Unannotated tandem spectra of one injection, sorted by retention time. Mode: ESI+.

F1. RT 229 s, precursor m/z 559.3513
<peak_mz>87.045 89.060 125.096 133.087 166.092 177.117 178.115 189.112 197.118 210.116 215.127 216.133 221.139 241.142 259.153 303.180 304.184 347.208 435.254 523.311 524.316 541.324 542.329 555.993 556.325 557.305 557.640 559.352</peak_mz>
<h>0.04 0.04 0.06 0.14 0.02 0.03 0.02 0.03 0.10 0.03 1.00 0.05 0.03 0.02 0.10 0.11 0.03 0.04 0.03 0.22 0.04 0.20 0.05 0.02 0.04 0.08 0.07 0.18</h>

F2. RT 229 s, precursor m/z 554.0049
<peak_mz>89.061 90.064 113.083 133.086 137.065 144.079 166.093 177.112 188.108 199.129 210.117 215.128 221.138 232.131 243.147 254.144 259.155 265.170 276.154 277.157 278.165 298.172 314.866 393.220 547.009 547.353 548.333 548.667</peak_mz>
<h>0.61 0.10 0.12 1.00 0.10 0.13 0.16 0.40 0.14 0.13 0.37 0.77 0.45 0.22 0.17 0.20 0.12 0.12 0.17 0.10 0.09 0.12 0.10 0.12 0.11 0.11 0.19 0.15</h>

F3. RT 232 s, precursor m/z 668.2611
<peak_mz>80.056 133.086 177.113 292.098 306.078 318.076 320.091 321.101 336.124 337.124 338.120 665.363 668.262</peak_mz>
<h>0.02 0.10 0.02 0.09 0.04 0.02 0.12 0.28 1.00 0.19 0.02 0.02 0.38</h>

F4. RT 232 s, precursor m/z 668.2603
<peak_mz>133.085 243.148 278.085 292.099 304.092 306.078 320.093 321.100 322.103 336.123 337.128 338.124 668.260</peak_mz>
<h>0.04 0.02 0.03 0.09 0.03 0.05 0.12 0.27 0.06 1.00 0.28 0.03 0.31</h>

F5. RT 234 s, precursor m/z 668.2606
<peak_mz>89.059 133.086 218.101 278.088 283.072 292.099 299.125 306.081 307.077 309.150 320.092 321.096 322.102 323.106 336.123 337.127 338.130 631.695 665.359 668.263</peak_mz>
<h>0.03 0.04 0.02 0.04 0.02 0.07 0.02 0.03 0.02 0.02 0.17 0.21 0.08 0.02 1.00 0.25 0.03 0.02 0.03 0.23</h>

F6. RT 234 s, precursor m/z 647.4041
<peak_mz>87.045 89.062 125.096 133.087 177.112 197.118 215.128 216.133 217.134 241.142 257.140 259.152 303.184 347.207 435.261 479.286 611.364 612.362 629.371 630.370 645.278 647.405</peak_mz>
<h>0.03 0.12 0.05 0.18 0.02 0.03 1.00 0.16 0.02 0.06 0.02 0.13 0.13 0.07 0.03 0.04 0.11 0.04 0.12 0.06 0.02 0.22</h>

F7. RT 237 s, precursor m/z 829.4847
<peak_mz>323.245 369.247 385.238 387.252 388.262 405.266 406.270 422.287 424.300 425.125 425.230 426.233 427.243 428.251 429.258 461.220</peak_mz>
<h>0.02 0.04 0.02 0.07 0.06 0.07 0.02 0.06 0.03 0.02 1.00 0.29 0.82 0.18 0.06 0.02</h>

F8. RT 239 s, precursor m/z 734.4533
<peak_mz>89.061 105.071 117.090 125.097 133.085 171.103 177.115 186.115 197.119 198.127 215.127 216.133 239.103 259.158 275.132 298.151 303.176 304.185 336.122 391.235 636.412 699.421 700.411 717.425 731.927 732.363 732.419 734.450</peak_mz>
<h>0.13 0.04 0.03 0.03 0.13 0.03 0.04 0.04 0.04 0.03 0.77 0.10 0.03 0.09 0.03 0.03 0.14 0.05 0.06 0.03 0.03 0.06 0.05 0.11 0.03 0.03 0.03 1.00</h>

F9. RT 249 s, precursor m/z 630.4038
<peak_mz>87.043 89.060 102.067 124.081 131.070 133.086 177.113 183.103 199.134 200.138 217.102 221.039 221.137 229.144 243.153 251.161 265.164 275.086 313.149 331.214 415.256 420.263 495.215 551.340 587.070 620.396 623.863 630.401</peak_mz>
<h>0.08 0.21 0.19 0.14 0.06 0.46 0.46 0.06 1.00 0.18 0.06 0.06 0.11 0.07 0.11 0.09 0.07 0.07 0.07 0.07 0.15 0.06 0.06 0.06 0.06 0.07 0.06 0.56</h>

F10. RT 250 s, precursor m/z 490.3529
<peak_mz>89.059 114.091 121.065 161.131 214.117 215.127 255.044 255.205 259.089 273.214 273.241 279.146 345.103 373.275 377.190 401.132 401.298 412.319 413.330 430.336 431.333 432.338 455.971 472.345 477.206 477.238 487.279 490.350</peak_mz>
<h>0.07 0.06 0.10 0.08 0.06 0.09 0.06 0.09 0.06 0.12 0.08 0.07 0.09 0.06 0.08 0.09 0.08 0.06 0.09 0.42 0.11 0.07 0.07 0.07 0.06 0.06 0.07 1.00</h>

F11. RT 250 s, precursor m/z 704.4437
<peak_mz>89.059 131.087 139.116 177.111 185.117 199.126 201.144 228.164 229.143 230.103 257.189 273.170 304.157 306.190 317.195 339.982 361.225 374.999 388.670 411.219 443.241 509.179 530.143 542.630 586.883 666.720 687.420 704.438</peak_mz>
<h>0.11 0.10 0.13 0.15 0.09 0.10 0.10 0.09 1.00 0.09 0.09 0.16 0.11 0.10 0.11 0.09 0.15 0.09 0.11 0.09 0.09 0.09 0.11 0.10 0.09 0.09 0.16 0.83</h>

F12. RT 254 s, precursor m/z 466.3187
<peak_mz>143.106 145.098 158.081 159.114 172.121 177.127 185.132 199.145 211.152 213.163 224.238 226.159 227.145 249.157 337.249 338.251 375.272 394.272 412.287 413.290 423.026 425.222 430.290 431.298 433.286 440.730 448.302 463.241</peak_mz>
<h>0.23 0.11 0.10 0.10 0.07 0.11 0.14 0.14 0.08 0.10 0.08 0.06 0.08 0.06 0.35 0.06 0.07 0.08 1.00 0.31 0.09 0.11 0.45 0.17 0.08 0.06 0.23 0.07</h>

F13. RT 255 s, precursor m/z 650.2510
<peak_mz>87.043 89.060 133.088 148.079 177.111 183.101 221.140 260.118 278.084 292.093 304.103 306.082 309.186 318.080 320.087 321.099 322.098 328.132 336.031 336.084 336.123 337.127 413.168 573.394 624.510 647.211 648.362 650.244</peak_mz>
<h>0.04 0.05 0.05 0.02 0.03 0.02 0.02 0.02 0.03 0.09 0.04 0.08 0.02 0.03 0.07 0.16 0.05 0.03 0.03 0.04 1.00 0.18 0.02 0.03 0.03 0.02 0.05 0.07</h>

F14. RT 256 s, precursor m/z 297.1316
<peak_mz>85.098 97.100 99.042 107.084 109.103 115.035 132.057 141.006 149.092 155.104 176.119 191.122 199.044 207.122 215.035 215.125 220.207 235.135 237.108 238.110 243.065 248.130 252.095 295.080 295.147 297.129</peak_mz>
<h>0.07 0.04 0.07 0.06 0.04 0.04 0.06 0.05 0.05 0.05 0.07 0.05 0.13 0.04 0.05 0.05 0.11 0.11 0.15 0.12 0.06 0.07 0.06 0.06 0.14 1.00</h>

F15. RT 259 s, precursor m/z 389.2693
<peak_mz>107.085 133.104 145.103 169.103 193.123 197.132 209.131 212.151 225.124 225.163 227.147 231.173 239.142 241.157 294.183 311.197 323.240 335.234 351.227 353.206 353.248 354.246 369.249 370.246 371.255 372.259 387.256 389.264</peak_mz>
<h>0.16 0.24 0.23 0.28 0.15 0.27 0.22 0.16 0.15 0.27 0.23 0.15 0.15 0.38 0.15 0.31 0.27 0.53 0.54 0.17 0.93 0.17 0.96 0.41 0.48 0.68 0.68 1.00</h>

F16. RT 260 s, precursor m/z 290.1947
<peak_mz>94.075 95.085 107.076 135.093 135.118 142.076 147.115 149.010 153.048 153.126 154.131 155.106 196.122 213.046 213.081 213.146 215.128 225.095 231.086 231.113 233.079 233.117 278.145 283.923 287.123</peak_mz>
<h>0.08 0.53 0.07 0.08 0.13 0.05 0.05 0.06 0.05 1.00 0.12 0.15 0.07 0.10 0.05 0.40 0.31 0.14 0.05 0.06 0.11 0.06 0.08 0.06 0.08</h>

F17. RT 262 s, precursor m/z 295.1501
<peak_mz>95.086 129.074 140.987 153.129 166.121 193.087 205.134 205.155 208.171 235.126 243.117 246.106 246.151 249.125 252.938 255.118 265.123 277.217 295.150</peak_mz>
<h>0.04 0.04 0.04 0.15 0.04 0.05 0.04 0.03 0.04 0.07 0.03 0.04 0.04 0.06 0.04 0.05 0.03 0.03 1.00</h>

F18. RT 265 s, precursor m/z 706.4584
<peak_mz>87.044 133.084 143.108 168.106 169.103 187.134 199.122 210.099 243.151 274.175 299.149 300.203 423.188 432.111 451.295 483.284 553.061 570.337 589.272 592.963 595.330 621.318 621.376 685.042 690.427 704.332 704.406 706.453</peak_mz>
<h>0.11 0.34 0.80 0.10 0.11 0.11 0.09 0.12 0.11 0.09 0.11 0.13 0.09 0.09 0.09 0.09 0.10 0.09 0.09 0.09 0.09 0.10 0.13 0.10 0.09 0.11 0.13 1.00</h>

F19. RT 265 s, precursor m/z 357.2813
<peak_mz>93.068 107.051 109.101 123.116 135.124 149.134 153.091 156.960 161.130 171.118 175.146 181.124 195.115 195.142 200.174 213.046 215.176 219.055 221.158 247.169 261.196 282.990 297.114 298.094 317.123 335.171 355.239 357.280</peak_mz>
<h>0.08 0.10 0.11 0.12 0.10 0.15 0.17 0.09 0.08 0.09 0.17 0.12 0.09 0.09 0.16 0.10 0.24 0.14 0.08 0.13 0.12 0.09 0.11 0.13 0.08 0.09 0.13 1.00</h>

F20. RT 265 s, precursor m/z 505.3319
<peak_mz>83.047 87.043 89.055 95.053 109.101 131.083 143.084 144.092 157.102 171.111 177.130 229.104 230.993 232.127 239.101 243.124 247.175 271.140 274.190 275.080 285.064 324.019 421.160 458.171 487.345 502.306 503.310 505.334</peak_mz>
<h>0.03 0.03 0.05 0.05 0.04 0.04 0.04 0.04 0.03 0.04 0.04 0.03 0.04 0.04 0.03 0.03 0.04 0.04 0.04 0.03 0.04 0.03 0.04 0.03 0.05 0.06 0.10 1.00</h>

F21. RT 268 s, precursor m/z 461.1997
<peak_mz>99.991 116.105 129.091 133.069 139.108 147.087 189.133 231.194 237.076 250.058 267.100 275.103 278.081 292.099 304.095 306.081 318.069 320.092 336.124 337.132 345.231 356.318 379.260 393.204 415.287 444.220 445.271 459.312</peak_mz>
<h>0.09 0.10 0.10 0.08 0.08 0.10 0.09 0.08 0.10 0.11 0.08 0.11 0.16 0.20 0.15 0.12 0.12 0.25 1.00 0.13 0.16 0.08 0.08 0.08 0.19 0.12 0.08 0.09</h>

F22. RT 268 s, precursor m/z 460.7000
<peak_mz>115.076 139.075 143.110 172.137 186.026 208.120 212.940 237.160 247.175 248.173 252.127 271.169 284.118 292.099 300.062 304.096 321.099 322.104 324.013 336.126 337.126 344.181 345.177 355.255 371.274 403.190 415.282 427.172</peak_mz>
<h>0.10 0.10 0.12 0.10 0.13 0.10 0.13 0.10 0.10 0.12 0.10 0.10 0.11 0.11 0.11 0.11 0.31 0.10 0.10 1.00 0.22 0.13 0.15 0.12 0.10 0.10 0.12 0.11</h>

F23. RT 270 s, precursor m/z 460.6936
<peak_mz>115.037 124.077 159.122 160.094 167.105 203.079 242.125 247.089 269.191 275.172 292.100 310.199 320.092 321.097 329.230 335.099 336.124 337.047 337.128 351.237 393.100 407.270 417.163 422.239 424.106 433.218 446.284 458.831</peak_mz>
<h>0.12 0.14 0.14 0.11 0.11 0.11 0.11 0.11 0.11 0.15 0.23 0.11 0.12 0.23 0.11 0.13 1.00 0.11 0.31 0.12 0.12 0.11 0.13 0.12 0.11 0.17 0.19 0.12</h>

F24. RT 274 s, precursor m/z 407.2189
<peak_mz>95.089 103.059 117.074 121.098 131.070 149.017 157.120 159.111 161.088 161.136 189.157 205.165 208.069 225.187 239.833 241.149 263.085 270.125 300.083 339.216 343.023 369.241 371.107 385.209 388.236 391.101 404.200 407.217</peak_mz>
<h>0.13 0.09 0.11 0.07 0.06 0.08 0.07 0.07 0.07 0.07 0.07 0.07 0.06 0.06 0.11 0.06 0.11 0.06 0.11 0.06 0.06 0.07 0.08 0.08 0.08 0.07 0.11 1.00</h>

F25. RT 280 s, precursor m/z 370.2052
<peak_mz>116.070 121.096 123.115 127.037 132.012 148.044 173.095 174.132 180.088 183.090 192.037 201.122 206.187 213.166 224.133 242.133 249.051 284.080 310.165 310.187 311.173 324.199 339.232 348.747 355.284 363.184 368.151 370.201</peak_mz>
<h>0.09 0.09 0.09 0.13 0.15 0.12 0.10 0.10 0.09 0.12 0.15 0.09 0.09 0.14 0.11 0.09 0.09 0.09 0.13 0.19 0.11 0.19 0.11 0.10 0.12 0.10 0.12 1.00</h>

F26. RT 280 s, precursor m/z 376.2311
<peak_mz>93.067 121.100 125.099 125.867 133.100 159.120 161.132 162.135 179.143 181.121 183.101 197.152 199.133 237.151 238.154 239.166 240.169 241.143 273.146 277.068 299.127 299.184 300.187 301.163 331.125 356.275 361.178 376.234</peak_mz>
<h>0.08 0.45 0.14 0.08 0.22 0.09 0.40 0.12 0.44 0.16 0.08 0.10 0.09 0.16 0.09 0.68 0.20 0.18 0.07 0.06 0.08 1.00 0.21 0.23 0.07 0.09 0.08 0.13</h>

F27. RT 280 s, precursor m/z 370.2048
<peak_mz>95.088 96.042 117.057 127.054 132.013 133.101 134.013 145.101 149.049 155.016 157.104 160.026 177.170 193.123 201.128 225.125 243.152 267.145 292.109 293.179 309.177 310.181 324.188 329.136 331.118 355.261 366.075 370.208</peak_mz>
<h>0.08 0.10 0.08 0.13 0.13 0.22 0.09 0.17 0.10 0.08 0.08 0.12 0.13 0.09 0.09 0.15 0.11 0.08 0.10 0.11 0.17 0.27 0.14 0.08 0.10 0.15 0.09 1.00</h>

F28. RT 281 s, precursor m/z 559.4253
<peak_mz>117.090 133.082 163.150 172.086 175.135 177.111 221.143 233.174 291.221 306.061 307.045 310.915 313.152 317.912 327.198 368.277 371.239 393.096 427.077 427.265 441.194 459.201 520.941 538.643 540.333 541.399 557.307 559.418</peak_mz>
<h>1.00 0.20 0.22 0.20 0.93 0.23 0.24 0.66 0.18 0.21 0.18 0.19 0.23 0.18 0.21 0.20 0.21 0.21 0.21 0.25 0.18 0.41 0.25 0.23 0.22 0.79 0.61 0.33</h>

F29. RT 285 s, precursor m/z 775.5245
<peak_mz>323.238 324.241 333.222 351.233 352.235 369.243 370.246 387.254 388.257 389.261</peak_mz>
<h>0.15 0.04 0.04 0.11 0.03 0.46 0.13 1.00 0.26 0.04</h>

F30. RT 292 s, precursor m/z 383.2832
<peak_mz>171.138 172.142 365.254 366.255</peak_mz>
<h>1.00 0.11 0.12 0.03</h>

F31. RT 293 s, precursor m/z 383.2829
<peak_mz>171.138 172.141 365.254 366.255</peak_mz>
<h>1.00 0.10 0.13 0.02</h>

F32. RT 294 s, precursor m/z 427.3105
<peak_mz>133.086 171.138 172.142 409.280 410.280 427.310</peak_mz>
<h>0.03 1.00 0.12 0.13 0.04 0.03</h>

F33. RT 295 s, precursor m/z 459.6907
<peak_mz>131.083 147.080 147.118 197.111 205.158 209.107 265.185 278.083 279.079 292.095 297.123 298.126 299.142 304.096 306.079 307.081 320.091 321.099 322.103 323.113 325.204 336.124 337.127 355.117 391.148 409.156 410.164 414.174</peak_mz>
<h>0.05 0.03 0.03 0.03 0.04 0.03 0.03 0.12 0.03 0.12 0.28 0.06 0.03 0.05 0.10 0.03 0.18 0.17 0.05 0.04 0.04 1.00 0.15 0.04 0.05 0.06 0.03 0.03</h>

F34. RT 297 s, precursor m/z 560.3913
<peak_mz>89.060 133.086 171.138 172.142 177.113 303.215 541.358 542.362 558.385 560.392</peak_mz>
<h>0.05 0.05 1.00 0.11 0.03 0.02 0.22 0.07 0.52 0.03</h>

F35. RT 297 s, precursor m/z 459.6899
<peak_mz>133.102 145.101 147.118 159.116 209.109 210.115 263.092 265.179 275.094 278.081 279.088 292.096 297.124 298.130 299.141 306.079 320.092 321.098 322.102 336.124 337.124 373.135 385.224 391.146 392.153 409.155 414.166 459.697</peak_mz>
<h>0.03 0.04 0.04 0.05 0.03 0.04 0.03 0.03 0.04 0.06 0.04 0.11 0.35 0.04 0.04 0.10 0.12 0.19 0.03 1.00 0.14 0.05 0.04 0.09 0.04 0.14 0.10 0.08</h>

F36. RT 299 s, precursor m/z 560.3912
<peak_mz>89.060 133.086 171.138 172.141 177.112 541.358 542.361 558.385 560.390</peak_mz>
<h>0.04 0.04 1.00 0.11 0.02 0.17 0.05 0.38 0.02</h>

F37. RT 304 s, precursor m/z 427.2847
<peak_mz>87.045 89.061 97.012 105.067 131.072 133.083 141.138 147.121 171.137 172.140 177.102 182.100 189.088 210.102 219.123 224.158 239.184 252.154 265.163 283.170 284.186 286.107 381.285 409.276 425.246 425.334 425.751 427.282</peak_mz>
<h>0.08 0.06 0.08 0.06 0.06 0.10 0.07 0.09 0.42 0.10 0.20 0.07 0.06 0.06 0.07 0.07 0.08 0.09 0.11 0.16 0.10 0.08 0.17 0.26 0.30 0.07 0.09 1.00</h>

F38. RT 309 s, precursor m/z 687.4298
<peak_mz>131.085 133.084 133.101 147.119 181.137 199.148 208.143 213.164 217.161 227.148 243.176 255.178 317.225 325.249 335.241 353.248 354.253 371.255 372.266 389.270 390.272 391.283 407.281 408.290 411.248 445.223 489.338 669.314</peak_mz>
<h>0.04 0.05 0.04 0.05 0.03 0.04 0.03 0.06 0.05 0.04 0.05 0.03 0.04 0.07 0.19 0.44 0.14 0.34 0.08 1.00 0.29 0.04 0.09 0.04 0.04 0.04 0.04 0.04</h>

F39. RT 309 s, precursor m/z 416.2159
<peak_mz>107.085 119.085 120.089 129.054 133.064 135.080 281.138 409.159 416.211</peak_mz>
<h>0.03 1.00 0.11 0.03 0.04 0.17 0.03 0.04 0.04</h>

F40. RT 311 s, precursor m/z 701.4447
<peak_mz>131.083 147.118 173.131 177.115 209.134 229.159 241.157 243.176 286.177 299.223 317.221 325.252 335.236 353.252 354.254 371.258 372.264 373.249 389.271 390.273 391.267 406.293 407.266 411.256 437.190 698.309 699.326 699.364</peak_mz>
<h>0.07 0.10 0.08 0.07 0.05 0.09 0.08 0.05 0.05 0.06 0.10 0.13 0.11 0.32 0.20 0.45 0.17 0.05 1.00 0.30 0.05 0.12 0.07 0.05 0.07 0.09 0.06 0.08</h>

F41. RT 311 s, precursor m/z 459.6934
<peak_mz>85.064 161.132 182.094 187.148 196.099 209.104 278.079 279.194 285.239 292.095 297.122 298.124 304.099 306.080 320.094 321.064 321.101 324.328 334.059 336.124 337.125 373.145 391.146 409.159 414.163 457.294 457.325 459.691</peak_mz>
<h>0.04 0.04 0.04 0.05 0.04 0.04 0.08 0.04 0.05 0.09 0.38 0.05 0.05 0.04 0.16 0.04 0.17 0.04 0.04 1.00 0.33 0.04 0.21 0.14 0.09 0.05 0.05 0.11</h>

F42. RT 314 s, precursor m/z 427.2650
<peak_mz>109.104 135.120 141.167 157.095 159.082 173.019 173.136 187.086 192.183 253.102 254.250 255.250 257.190 259.000 269.198 285.242 286.242 288.199 307.197 365.210 366.088 382.136 384.157 408.243 423.164 425.212 425.251 427.263</peak_mz>
<h>0.03 0.03 0.03 0.04 0.04 0.06 0.03 0.04 0.03 0.03 0.11 0.03 0.03 0.07 0.04 1.00 0.15 0.03 0.04 0.12 0.03 0.03 0.04 0.11 0.03 0.08 0.06 0.13</h>

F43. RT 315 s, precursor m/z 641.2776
<peak_mz>156.115 157.100 159.111 177.112 199.120 199.147 207.108 219.130 259.170 322.247 343.189 362.710 375.174 382.125 519.245 519.289 521.229 522.236 556.018 569.336 579.287 581.255 582.249 637.098 638.300 639.297 639.417 641.274</peak_mz>
<h>0.05 0.05 0.05 0.06 0.06 0.37 0.05 0.04 0.06 0.05 0.05 0.05 0.04 0.05 0.06 0.07 0.08 0.05 0.06 0.05 0.08 0.23 0.08 0.05 0.08 0.30 0.05 1.00</h>

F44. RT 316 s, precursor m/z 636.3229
<peak_mz>81.019 89.059 117.072 119.088 129.072 131.083 143.086 170.108 171.119 173.131 177.114 197.131 199.107 199.150 257.191 259.172 319.193 356.669 377.234 497.276 519.280 557.302 559.277 560.278 579.277 581.250 595.269 636.318</peak_mz>
<h>0.08 0.11 0.13 0.15 0.21 0.07 0.20 0.09 0.13 0.14 0.09 0.10 0.08 0.81 0.32 0.45 0.24 0.10 0.12 0.20 0.14 0.29 1.00 0.37 0.27 0.09 0.07 0.23</h>

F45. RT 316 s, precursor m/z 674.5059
<peak_mz>89.059 105.069 113.059 117.090 118.094 131.088 149.130 151.016 175.133 196.113 197.099 200.174 217.093 231.005 233.176 357.146 359.143 405.118 407.828 421.335 507.534 583.354 591.354 605.184 656.398 657.478 670.852 674.500</peak_mz>
<h>0.13 0.08 0.07 0.43 0.08 0.07 0.07 0.08 0.16 0.07 0.07 0.07 0.07 0.07 0.10 0.25 0.09 0.07 0.07 0.10 0.09 0.07 0.08 0.07 0.07 0.32 0.07 1.00</h>

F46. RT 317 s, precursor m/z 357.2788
<peak_mz>84.081 85.067 97.066 99.042 108.089 122.101 133.065 134.071 135.115 157.102 161.100 161.135 167.102 172.016 173.057 175.158 178.059 187.150 188.114 237.118 279.166 289.219 296.146 314.192 323.185 333.181 355.274 357.277</peak_mz>
<h>0.16 0.12 0.13 0.12 0.11 0.16 0.32 0.17 0.20 0.17 0.14 0.31 0.12 0.13 0.15 0.18 0.21 0.13 0.11 0.11 0.12 0.21 0.13 0.16 0.13 0.19 0.14 1.00</h>

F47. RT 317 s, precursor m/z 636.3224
<peak_mz>93.067 131.084 133.105 143.087 157.100 171.115 199.147 200.152 257.192 258.194 259.175 260.169 275.200 317.218 319.193 331.187 335.217 336.122 349.215 399.226 557.293 559.276 560.280 560.401 561.279 577.258 579.279 634.389</peak_mz>
<h>0.12 0.12 0.20 0.26 0.33 0.20 1.00 0.12 0.34 0.10 0.22 0.12 0.15 0.13 0.11 0.11 0.11 0.12 0.12 0.11 0.48 0.56 0.26 0.12 0.15 0.16 0.16 0.17</h>

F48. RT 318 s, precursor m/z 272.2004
<peak_mz>157.099 158.061 159.068 172.075 173.079 184.073 226.901 228.136 231.948 233.128 253.192 254.250 272.203</peak_mz>
<h>0.02 0.02 0.07 0.10 0.03 0.03 0.02 0.01 0.02 0.02 0.01 0.03 1.00</h>

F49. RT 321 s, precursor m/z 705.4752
<peak_mz>131.086 133.102 147.118 148.116 149.133 163.149 189.168 195.138 211.149 215.180 221.145 229.200 247.169 249.179 261.183 321.260 339.274 357.279 358.283 359.286 375.288 376.288 405.165 415.288</peak_mz>
<h>0.02 0.04 0.04 0.02 0.03 0.04 0.02 0.03 0.02 0.03 0.02 0.02 0.02 0.02 0.03 0.03 0.06 1.00 0.33 0.03 0.11 0.02 0.03 0.03</h>

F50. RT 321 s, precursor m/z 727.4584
<peak_mz>138.035 169.097 177.115 195.114 219.126 259.181 323.260 324.258 335.167 335.218 339.254 357.272 358.285 359.287 413.264 415.283 416.285 417.288 428.161 433.291 434.297 665.318 693.480 721.333 723.305 724.329 725.101 725.322</peak_mz>
<h>0.03 0.04 0.03 0.03 0.03 0.03 0.06 0.03 0.03 0.05 0.03 0.09 0.09 0.05 0.03 1.00 0.37 0.05 0.03 0.21 0.07 0.03 0.03 0.04 0.03 0.07 0.03 0.08</h>

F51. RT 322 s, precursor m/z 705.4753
<peak_mz>133.100 135.118 147.118 149.132 161.131 175.150 195.138 201.167 215.178 221.157 229.195 243.211 247.172 261.186 275.197 337.251 339.267 355.259 357.278 358.282 359.286 373.274 375.289 405.160 423.171</peak_mz>
<h>0.02 0.07 0.05 0.03 0.03 0.04 0.04 0.02 0.05 0.03 0.03 0.03 0.04 0.03 0.03 0.04 0.12 0.06 1.00 0.24 0.03 0.07 0.04 0.03 0.02</h>

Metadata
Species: Homo sapiens
Instrument: maXis
Study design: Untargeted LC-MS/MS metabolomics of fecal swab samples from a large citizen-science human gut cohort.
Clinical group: unhealthy (not otherwise specified)
Material: feces
Extract: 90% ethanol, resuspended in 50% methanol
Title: AmericanGut3K dataset
MassIVE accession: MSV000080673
